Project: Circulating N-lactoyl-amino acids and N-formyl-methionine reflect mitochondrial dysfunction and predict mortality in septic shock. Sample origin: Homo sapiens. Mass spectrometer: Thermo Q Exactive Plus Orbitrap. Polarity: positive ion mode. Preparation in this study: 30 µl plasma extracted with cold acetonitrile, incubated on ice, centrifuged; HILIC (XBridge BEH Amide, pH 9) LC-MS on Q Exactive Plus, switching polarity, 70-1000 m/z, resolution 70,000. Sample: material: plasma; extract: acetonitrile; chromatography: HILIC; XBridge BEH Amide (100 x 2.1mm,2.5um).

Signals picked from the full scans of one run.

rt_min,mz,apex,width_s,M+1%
4.00,162.022,2.1e5,5,-
4.00,73.076,1.8e5,6,-
4.00,542.289,1.4e5,5,-
4.00,102.037,1.2e5,12,-
4.00,346.018,1.1e5,6,-
4.00,308.056,9.9e4,6,-
4.00,141.102,9.5e4,10,-
4.00,374.254,9.2e4,10,-
4.00,263.154,8.6e4,7,-
4.00,509.063,8.5e4,5,-
4.02,118.086,1.6e6,37,-
4.02,428.301,7.1e5,6,23
4.02,199.001,2.6e5,14,-
4.02,252.196,2.2e5,7,34
4.02,176.038,1.9e5,6,-
4.02,265.035,1.8e5,5,-
4.02,412.160,1.3e5,7,-
4.02,417.115,1.2e5,6,-
4.02,200.997,1.0e5,14,-
4.04,146.060,1.0e6,4,15
4.04,87.055,9.6e5,7,-
4.04,138.055,2.6e5,7,-
4.04,558.291,2.6e5,5,-
4.04,157.076,1.8e5,5,-
4.04,475.133,1.4e5,8,-
4.04,517.331,1.2e5,8,-
4.04,229.118,1.0e5,5,-
4.04,342.191,1.0e5,6,-
4.06,159.092,1.6e6,7,9
4.06,249.061,1.5e6,7,10
4.06,409.187,1.4e6,5,27
4.06,118.065,1.4e6,4,-
4.06,132.081,6.8e5,6,-
4.06,747.370,4.5e5,5,-
4.06,130.065,4.2e5,7,-
4.06,170.060,2.7e5,6,-
4.06,117.057,2.2e5,6,-
4.06,465.180,2.1e5,5,-
4.06,143.073,2.0e5,6,-
4.06,160.076,2.0e5,11,-
4.06,431.169,1.9e5,6,-
4.06,183.081,1.7e5,8,-
4.08,126.012,1.6e6,6,-
4.08,565.262,1.2e6,5,23
4.08,144.081,9.3e5,9,15
4.08,317.103,5.1e5,5,-
4.08,319.143,4.9e5,7,-
4.08,708.359,4.8e5,5,-
4.08,526.301,4.8e5,6,-
4.08,237.096,4.7e5,6,-
4.08,206.095,4.0e5,7,-
4.08,176.128,3.2e5,11,-
4.08,453.152,3.1e5,7,30
4.08,285.144,2.9e5,5,-
4.08,587.244,2.9e5,5,-
4.08,125.004,2.7e5,3,-
4.08,271.075,2.5e5,6,-
4.08,293.056,1.9e5,6,-
4.08,268.104,1.6e5,6,-
4.08,115.054,1.6e5,5,-
4.08,359.112,1.4e5,6,-
4.08,291.031,1.4e5,10,-
4.08,115.039,1.3e5,7,-
4.08,408.179,9.4e4,19,-
4.08,299.046,8.9e4,7,-
4.08,97.028,8.8e4,6,-
4.08,92.037,7.3e4,35,-
4.08,290.160,7.0e4,5,-
4.10,261.090,1.3e6,6,-
4.10,98.060,8.9e5,6,-
4.10,260.047,8.7e5,6,-
4.10,210.050,8.4e5,15,-
4.10,164.038,5.6e5,6,-
4.10,283.072,5.2e5,8,-
4.10,297.005,5.0e5,5,-
4.10,426.169,4.1e5,5,-
4.10,74.024,2.4e5,7,-
4.10,144.102,2.3e5,9,-
4.10,122.027,1.5e5,7,-
4.10,367.063,1.4e5,8,-
4.10,515.315,1.3e5,12,-
4.10,203.053,1.1e5,15,-
4.10,477.213,1.0e5,9,-
4.10,303.170,8.6e4,8,-
4.10,183.102,7.9e4,11,-
4.12,167.084,1.3e6,7,-
4.12,91.054,9.8e5,6,10
4.12,198.062,7.8e5,6,-
4.12,121.078,5.0e5,5,-
4.12,207.113,4.1e5,7,-
4.12,253.056,3.9e5,8,-
4.12,220.044,2.6e5,6,-
4.12,148.076,2.2e5,7,-
4.12,105.070,2.2e5,6,-
4.12,102.046,2.0e5,7,-
4.12,119.073,1.8e5,7,-
4.12,115.075,1.6e5,7,-
4.12,245.150,1.4e5,6,-
4.12,104.062,1.2e5,6,-
4.12,289.089,9.5e4,15,-
4.12,475.247,8.2e4,5,-
4.12,117.114,7.5e4,19,-
4.12,162.113,7.3e4,15,-
4.14,419.140,1.5e6,3,-
4.14,175.079,1.2e6,7,-
4.14,136.076,1.2e6,7,10
4.14,247.048,8.8e5,7,14
4.14,446.192,8.0e5,5,-
4.14,170.081,7.3e5,6,-
4.14,441.122,6.4e5,5,-
4.14,275.124,5.6e5,7,-
4.14,513.299,5.4e5,10,41
4.14,74.071,5.3e5,7,-
4.14,392.182,4.4e5,5,-
4.14,85.028,4.2e5,8,-
4.14,339.166,3.7e5,5,-
4.14,297.106,3.2e5,7,-
4.14,163.086,3.1e5,7,-
4.14,320.128,3.0e5,5,-
4.14,234.167,2.6e5,6,-
4.14,330.166,2.3e5,5,-
4.14,316.114,2.1e5,6,-
4.14,121.065,2.1e5,7,-
4.14,286.140,2.0e5,6,-
4.14,342.212,2.0e5,5,-
4.14,269.111,2.0e5,8,-
4.14,455.176,1.8e5,5,-
4.14,174.055,1.7e5,9,-
4.14,236.171,1.7e5,3,-
4.14,380.256,1.6e5,30,-
4.14,144.982,1.6e5,39,-
4.14,440.140,1.5e5,6,-
4.14,356.164,1.4e5,7,-
4.14,357.115,1.2e5,7,-
4.14,338.096,1.1e5,5,-
4.14,758.568,1.1e5,17,-
4.14,257.114,8.4e4,7,-
4.14,277.069,8.1e4,5,-
4.14,185.128,7.3e4,14,-
4.16,290.135,1.2e6,13,13
4.16,397.158,9.5e5,3,-
4.16,591.318,5.5e5,8,38
4.16,300.180,3.9e5,6,-
4.16,228.027,3.6e5,5,-
4.16,130.050,3.3e5,6,-
4.16,146.081,3.2e5,3,-
4.16,128.071,3.1e5,6,-
4.16,646.416,3.0e5,8,33
4.16,534.312,2.3e5,5,-
4.16,206.045,2.2e5,6,-
4.16,359.124,2.0e5,19,-
4.16,651.371,2.0e5,6,28
4.16,430.161,1.5e5,20,-
4.16,248.030,1.5e5,5,-
4.16,449.199,1.5e5,6,-
4.16,312.117,1.5e5,3,-
4.16,444.244,1.2e5,5,-
4.16,182.081,1.0e5,15,-
4.16,131.082,9.5e4,16,-
4.16,451.136,8.7e4,10,-
4.16,71.049,7.4e4,6,-
4.16,786.599,7.0e4,15,-
4.18,154.061,9.0e5,5,-
4.18,261.095,7.0e5,7,-
4.18,490.286,5.7e5,5,-
4.18,263.110,5.3e5,6,-
4.18,333.106,2.3e5,5,-
4.18,431.097,2.2e5,5,-
4.18,304.212,2.0e5,16,-
4.18,226.069,1.5e5,5,-
4.18,233.151,1.1e5,8,-
4.18,470.095,1.1e5,10,-
4.18,241.105,1.1e5,23,-
4.18,529.293,9.6e4,9,-
4.18,149.019,8.9e4,5,-
4.18,254.136,8.4e4,5,-
4.18,112.051,7.8e4,13,-
4.18,110.071,7.1e4,26,-
4.18,97.040,7.1e4,70,-
4.20,446.259,1.3e6,5,18
4.20,268.090,1.0e6,6,-
4.20,326.146,3.9e5,9,-
4.20,287.160,2.8e5,6,-
4.20,284.064,2.6e5,5,-
4.20,309.142,1.6e5,6,-
4.20,135.003,1.4e5,12,-
4.20,226.082,1.4e5,8,-
4.20,223.021,1.4e5,6,-
4.20,203.139,1.1e5,5,-
4.20,412.207,7.1e4,6,-
4.22,372.195,4.2e5,7,-
4.22,338.111,3.9e5,5,-
4.22,173.129,2.6e5,9,-
4.22,356.072,2.2e5,6,-
4.22,372.223,2.0e5,5,-
4.22,162.076,1.9e5,7,-
4.22,162.055,1.4e5,7,-
4.22,143.082,1.1e5,74,-
4.22,175.108,1.0e5,9,-
4.22,345.213,9.7e4,9,-
